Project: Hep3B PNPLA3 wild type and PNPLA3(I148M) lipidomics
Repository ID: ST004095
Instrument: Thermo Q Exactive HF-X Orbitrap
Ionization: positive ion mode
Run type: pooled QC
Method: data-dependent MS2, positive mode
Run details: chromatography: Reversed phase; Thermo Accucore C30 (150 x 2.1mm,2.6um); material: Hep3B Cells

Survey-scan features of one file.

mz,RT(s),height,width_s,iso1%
757.5555,669,4.6e5,9,-
577.5189,670,2.5e6,8,-
214.6092,670,1.3e6,7,-
732.3894,670,6.4e5,7,-
1593.1542,670,5.0e5,5,-
214.6060,670,9.6e5,8,-
1424.0575,670,8.8e5,7,-
778.5362,670,8.1e5,5,-
1590.1464,671,2.1e6,9,98
1422.0511,672,1.9e6,8,101
792.5867,672,4.5e5,7,-
732.7161,672,3.9e5,5,-
667.6127,673,4.9e5,16,-
1448.0672,673,1.9e6,10,94
815.3395,673,1.2e6,12,-
801.9113,673,1.2e6,13,-
736.5106,673,8.2e5,6,-
812.5965,673,8.1e5,16,-
831.5704,673,6.4e5,6,-
302.7954,674,9.2e5,7,-
302.7859,674,9.0e5,3,-
1618.0947,674,4.9e5,3,144
862.5572,674,1.1e6,4,-
1622.1250,674,7.2e5,8,-
1597.1146,674,5.8e5,10,-
1647.1289,674,4.2e5,4,-
202.1426,674,3.9e5,9,-
1568.0806,675,1.3e6,5,87
1616.1610,675,1.0e6,10,71
830.5667,675,9.9e5,9,-
802.9039,675,7.1e5,9,-
816.3563,675,6.3e5,12,-
1494.1269,675,4.9e5,4,-
1554.0649,675,3.7e5,4,-
781.5544,675,1.4e6,22,-
839.5520,675,1.1e6,7,-
1644.1180,675,9.1e5,6,-
865.5701,675,5.4e5,6,-
202.1472,675,4.1e5,7,-
652.5379,676,2.0e6,8,-
778.5367,676,5.8e5,4,-
1671.1388,676,5.5e5,5,-
1623.1330,676,5.5e5,4,-
908.6246,676,4.5e5,4,-
837.4988,676,4.0e5,3,-
1621.1208,676,8.5e5,10,-
1553.0596,676,6.3e5,8,-
1699.0979,676,3.8e5,3,-
707.5959,677,1.4e6,10,-
1476.0872,677,7.4e5,11,-
1604.0808,677,2.0e6,11,42
1594.1045,677,1.2e6,6,140
1576.0485,678,2.2e6,6,112
842.5673,678,1.6e6,5,64
524.5028,678,4.8e5,4,-
1552.0512,678,5.4e5,2,-
1603.0761,679,2.2e6,9,-
1430.0197,679,8.5e5,9,90
1456.0361,679,2.8e6,6,97
302.7903,679,1.4e6,3,-
1503.0454,679,1.1e6,7,70
506.4928,679,8.9e5,5,-
735.6640,679,7.7e5,7,-
747.4546,679,7.3e5,7,-
758.1855,679,4.8e5,17,-
746.4400,680,1.7e6,7,-
734.6722,680,1.7e6,6,-
760.6157,680,6.4e5,3,-
313.2731,680,6.1e5,3,-
1574.1141,680,2.1e6,5,-
758.6727,680,1.1e6,5,-
1881.8484,680,6.1e5,4,-
1502.0389,681,1.1e6,5,-
1520.0808,681,5.1e5,4,133
214.6042,681,1.2e6,4,-
722.5597,681,9.8e5,9,-
665.5976,681,4.0e5,8,-
682.6526,681,3.6e5,3,-
1575.1174,682,1.5e6,8,46
836.6072,682,1.4e6,8,-
1602.0732,682,9.1e5,8,-
758.9639,682,4.9e5,5,-
1489.0446,682,4.3e5,6,-
1527.1092,683,1.7e6,10,-
1528.0500,683,1.4e6,9,88
1649.0867,683,8.5e5,6,-
913.5806,683,3.2e5,3,-
930.6057,683,1.3e6,5,-
339.2890,683,7.1e5,8,-
779.5406,683,6.4e5,11,-
860.6151,683,6.3e5,12,73
551.5028,684,1.8e6,5,37
765.7204,684,1.6e6,15,-
753.4971,684,1.5e6,17,-
1536.0840,684,8.2e5,7,-
758.9484,684,6.7e5,15,-
908.6023,684,5.9e5,5,-
626.5515,684,4.4e5,3,-
583.3232,684,3.8e5,4,-
754.4873,684,3.7e5,11,-
1619.1080,684,1.1e6,6,77
770.5494,684,9.9e5,8,-
758.4647,684,8.9e5,8,-
632.1496,684,7.9e5,6,-
622.9682,684,6.9e5,6,-
912.5878,684,6.1e5,4,-
1724.1069,684,5.7e5,2,-
766.7350,684,4.7e5,12,-
1695.1419,684,3.5e5,3,112
214.6090,684,1.1e6,6,-
1650.0890,684,9.0e5,7,-
909.5453,684,6.8e5,7,75
758.1974,684,3.9e5,5,-
1791.1473,685,2.7e6,4,85
1774.1201,685,1.7e6,4,101
896.6972,685,6.4e5,6,-
758.6957,685,6.3e5,4,-
762.3593,685,3.7e5,3,-
1672.1441,685,8.0e5,7,-
766.1517,685,4.7e5,5,-
839.6265,685,4.0e5,6,-
1637.0924,685,3.7e5,4,-
774.8042,685,3.0e5,4,-
760.3791,686,2.2e6,9,-
761.3689,686,1.1e6,9,-
773.7864,686,1.1e6,8,-
778.5367,686,1.1e6,11,-
341.3046,686,8.1e5,6,-
772.7699,686,2.2e6,9,-
932.6194,686,1.7e6,7,56
1658.1163,686,5.3e5,3,-
850.5585,687,7.8e5,8,-
1515.0604,687,1.4e6,7,-
1484.0586,687,8.4e5,6,-
1679.1095,687,6.9e5,6,-
313.2736,687,3.0e5,7,-
614.4833,687,2.8e5,20,-
1671.1395,688,1.1e6,8,-
702.6213,688,9.0e5,70,-
750.5350,688,8.9e5,8,-
1556.0779,688,7.1e5,7,-
302.7954,688,9.5e5,8,-
1673.1457,688,7.0e5,7,-
686.6272,688,6.2e5,33,-
758.9625,688,3.1e5,6,-
1546.0985,689,5.7e5,7,110
1464.0957,689,3.7e5,5,-
791.5793,689,3.3e5,9,-
749.5322,689,1.9e6,8,-
930.6051,689,1.6e6,5,64
1558.0844,689,1.2e6,5,86
1680.1145,689,7.4e5,6,57
913.5796,689,5.7e5,5,-
1676.1012,689,4.6e5,3,-
736.5764,689,2.1e5,6,-
653.5491,690,2.3e6,6,43
1554.0707,690,1.2e6,6,80
682.6527,690,5.6e5,7,-
1553.1229,690,4.7e5,8,-
1522.0883,690,3.5e5,8,-
762.4872,690,2.9e5,4,-
719.5959,690,5.4e5,13,-
792.0556,690,5.1e5,15,-
1449.0691,690,4.8e5,6,-
1573.1180,690,3.9e5,4,-
796.5235,690,3.1e5,7,-
1543.1509,691,2.1e6,10,55
778.2075,691,1.1e6,12,-
1568.1624,691,8.7e5,8,-
779.1975,691,5.8e5,12,-
1476.0881,691,5.5e5,5,-
851.5611,691,4.1e5,5,-
1510.0790,691,3.3e5,8,-
791.0395,691,1.1e6,12,-
526.4308,691,2.5e5,18,-
652.5374,692,1.2e6,9,-
214.6006,692,4.7e5,4,-
1593.1648,692,3.6e5,6,-
482.4041,692,2.3e5,5,-
739.3922,692,1.7e5,3,-
1569.1682,692,7.9e5,9,46
788.5928,692,5.0e5,15,-
1508.0751,692,8.5e5,10,-
795.5614,692,5.5e5,7,-
784.6503,692,5.5e5,5,-
1577.1320,692,4.9e5,6,-
1503.1109,692,2.0e5,13,-
1474.0835,693,1.1e6,8,-
1432.0348,693,3.5e5,6,88
1523.0901,693,1.9e5,2,-
719.5316,693,7.2e5,10,-
665.4592,693,6.7e5,7,-
607.3907,693,5.5e5,7,-
731.6044,693,3.5e5,7,-
738.5050,693,3.4e5,7,53
1505.0568,693,2.9e5,12,-
722.1544,693,2.4e5,7,-
1479.0408,693,1.9e5,3,-
680.4794,694,1.7e6,10,51
790.5784,694,3.9e5,13,-
702.5351,694,2.7e5,5,-
710.9539,694,2.5e5,8,-
282.2788,694,2.3e5,8,-
707.4912,694,2.1e5,10,-
805.5551,694,2.0e5,9,-
551.3283,694,1.8e5,3,-
770.5692,694,1.9e6,13,50
736.5411,694,1.6e6,8,59
1502.1052,694,6.0e5,13,-
817.5929,694,2.5e5,13,-
684.6106,694,2.1e5,14,-
797.5292,694,1.7e5,8,-
664.4564,695,2.3e6,9,-
718.5924,695,1.7e6,12,-
1458.0518,695,7.2e5,7,63
830.5671,695,2.3e5,4,-
723.5093,695,1.6e6,12,50
722.5261,695,4.8e5,6,-
584.4727,695,2.0e5,17,-
822.5399,695,1.9e5,8,-
694.4954,696,4.6e5,4,32
1528.0511,696,3.5e5,6,-
683.6080,696,3.3e5,17,-
608.3942,696,2.6e5,8,-
863.5625,696,2.5e5,6,-
828.6227,696,2.0e5,9,-
1536.0983,696,1.7e5,7,-
880.5894,697,5.2e5,7,-
1531.0719,698,2.8e5,5,-
1587.0821,698,2.3e5,4,79
816.5893,698,4.8e5,16,-
1528.1247,698,3.4e5,7,-
702.6514,698,2.2e5,10,-
792.5752,699,2.2e6,4,49
820.5836,699,2.0e6,8,51
1554.0707,699,1.5e6,5,104
775.5469,699,1.1e6,15,40
605.5403,699,6.9e5,9,-
834.5289,699,4.6e5,9,-
1624.0765,699,4.3e5,4,107
1504.0511,699,4.1e5,4,-
1596.1189,699,3.0e5,9,112
864.5711,699,2.9e5,9,-
1578.0703,699,2.9e5,7,104
1575.0678,699,2.5e5,4,-
881.5938,699,2.4e5,9,-
737.6543,699,2.3e5,6,-
384.3255,699,1.9e5,12,-
1484.0671,700,1.4e6,5,84
846.5991,700,5.8e5,9,55
667.6128,700,5.4e5,63,-
736.6634,700,5.0e5,6,-
748.4833,700,4.5e5,6,-
665.6545,700,3.9e5,63,-
1571.1048,700,3.8e5,7,-
784.5169,700,3.7e5,3,-
1462.0834,700,2.7e5,6,89
805.8210,700,2.4e5,7,-
819.3497,700,2.3e5,7,-
749.4957,700,2.1e5,9,-
765.5248,700,4.0e5,8,-
656.5240,700,2.7e5,6,-
214.5979,701,2.8e5,6,-
1548.1006,701,1.7e5,2,-
732.4760,701,2.2e5,3,-
797.5875,702,1.3e6,12,-
728.5222,702,5.7e5,8,42
1580.0849,702,4.4e5,6,67
1495.1443,702,4.3e5,7,-
1651.0968,702,1.9e5,7,-
607.5090,702,1.8e5,7,-
796.5840,703,2.5e6,13,-
840.5647,703,1.1e6,9,22
726.2344,703,2.6e5,9,-
714.9373,703,2.6e5,8,-
653.5494,704,1.1e6,8,44
1478.1144,704,3.4e5,8,-
860.5400,704,2.8e5,5,-
753.6745,705,1.1e6,12,-
816.5747,705,4.8e5,5,50
1496.1477,705,3.8e5,7,-
690.5418,705,3.8e5,10,41
723.5630,705,4.9e5,9,-
1485.1600,705,4.3e5,7,-
798.5902,705,3.8e5,12,-
658.5094,705,2.7e5,13,-
1565.1433,706,3.2e5,9,-
863.5615,706,1.8e5,5,-
804.5523,706,1.2e6,8,55
637.5188,706,3.6e5,5,40
616.5371,706,2.2e5,5,-
799.5489,706,1.9e5,6,-
881.5948,706,1.9e5,4,-
797.6501,706,1.8e5,8,-
759.6861,707,1.4e6,8,-
747.6050,707,1.3e6,12,-
776.5988,707,1.1e6,14,28
1511.1744,707,7.6e5,10,79
760.7027,707,6.5e5,9,-
1473.1571,707,4.8e5,6,93
892.5892,707,3.0e5,6,-
1466.1104,707,2.3e5,5,-
774.5424,707,1.5e6,10,-
1566.1489,707,3.6e5,8,-
753.2342,707,2.3e5,6,126
302.7954,707,2.3e5,10,-
1506.2193,708,1.5e6,8,82
615.5339,708,3.9e5,5,-
1486.1619,708,3.8e5,5,-
756.5494,708,3.6e5,26,-
1533.1541,708,2.3e5,10,-
1553.1357,708,1.7e5,6,-
757.6243,708,5.7e5,9,-
1591.1637,708,2.5e5,8,-
1497.1517,708,1.9e5,9,-
753.6927,709,9.8e5,12,44
1561.1882,709,4.2e5,6,68
751.5995,709,3.8e5,10,-
1593.1640,709,2.9e5,9,-
613.5187,709,2.5e5,8,-
1541.1408,709,2.4e5,7,-
1540.2025,709,2.3e5,6,-
313.2731,709,2.2e5,10,-
753.9975,709,1.8e5,6,-
754.5360,709,2.3e6,11,47
826.5576,709,7.0e5,10,-
753.9833,709,2.4e5,9,-
628.4984,709,1.7e5,26,-
1537.1907,710,1.3e6,10,99
1505.1331,710,3.6e5,15,-
886.6306,710,1.9e5,10,-
1592.1637,710,3.1e5,12,-
605.5406,710,2.0e5,9,-
775.5940,710,2.6e6,18,-
1499.1741,710,1.5e6,9,76
791.0387,710,9.1e5,12,-
778.2088,710,8.4e5,14,-
752.5634,710,8.1e5,12,-
790.5472,710,5.5e5,8,-
792.0556,710,4.3e5,7,-
861.6195,710,4.0e5,10,35
741.6384,710,3.3e5,12,-
827.5611,710,2.8e5,12,-
815.3400,710,2.3e5,7,-
801.9107,710,2.2e5,9,-
740.6498,711,7.0e5,16,-
788.5949,711,3.2e5,12,-
1479.1183,711,2.6e5,10,-
1539.2008,711,5.8e5,8,-
848.6158,711,2.2e5,4,-
1506.1297,711,1.7e5,8,-
1530.1454,712,1.1e6,8,91
1568.1603,712,6.1e5,10,76
1492.1296,712,5.1e5,9,96
1504.1316,712,4.5e5,14,-
830.5659,712,4.3e5,10,60
1563.2022,712,2.7e5,14,-
1555.1496,712,2.4e5,10,-
1595.1793,712,2.3e5,11,-
836.6053,712,9.4e5,16,25
742.5751,712,1.9e5,5,-
1052.7079,713,6.7e5,6,58
214.5982,713,4.0e5,3,-
556.4927,713,3.0e5,8,51
741.5245,713,2.5e5,3,-
521.4562,713,2.0e5,8,-
666.6578,713,1.9e5,56,-
860.6157,713,6.0e5,17,-
1494.1366,713,2.8e5,9,-
1556.1627,714,6.2e5,10,-
746.6462,714,5.7e5,9,-
784.6690,714,5.5e5,6,-
743.6033,715,2.9e5,13,-
570.5467,715,6.0e5,7,42
1554.1443,715,2.6e5,10,-
818.6046,716,4.9e5,13,-
1518.1429,716,3.8e5,9,-
1558.1712,716,2.2e5,5,-
822.5393,716,1.7e5,14,-
214.6005,716,3.0e5,8,-
341.3046,717,5.0e5,10,-
1557.1654,717,4.3e5,12,-
794.5936,717,3.9e5,12,-
753.5328,717,3.1e5,7,-
710.5596,717,2.6e5,6,-
1594.1728,717,2.4e5,12,-
1488.0984,718,2.9e5,12,106
1553.1314,718,2.5e5,12,-
1519.1463,718,5.0e5,10,-
1564.2115,718,2.2e5,10,-
339.2889,719,7.7e5,10,27
833.5859,719,4.8e5,15,-
803.9018,719,3.0e5,14,-
777.5632,719,2.5e5,10,-
601.5183,719,1.8e6,8,43
820.6086,719,6.3e5,8,-
1552.1273,719,4.6e5,13,-
819.6087,719,2.2e5,17,-
1550.1148,720,5.5e5,7,-
367.3202,720,4.1e5,8,-
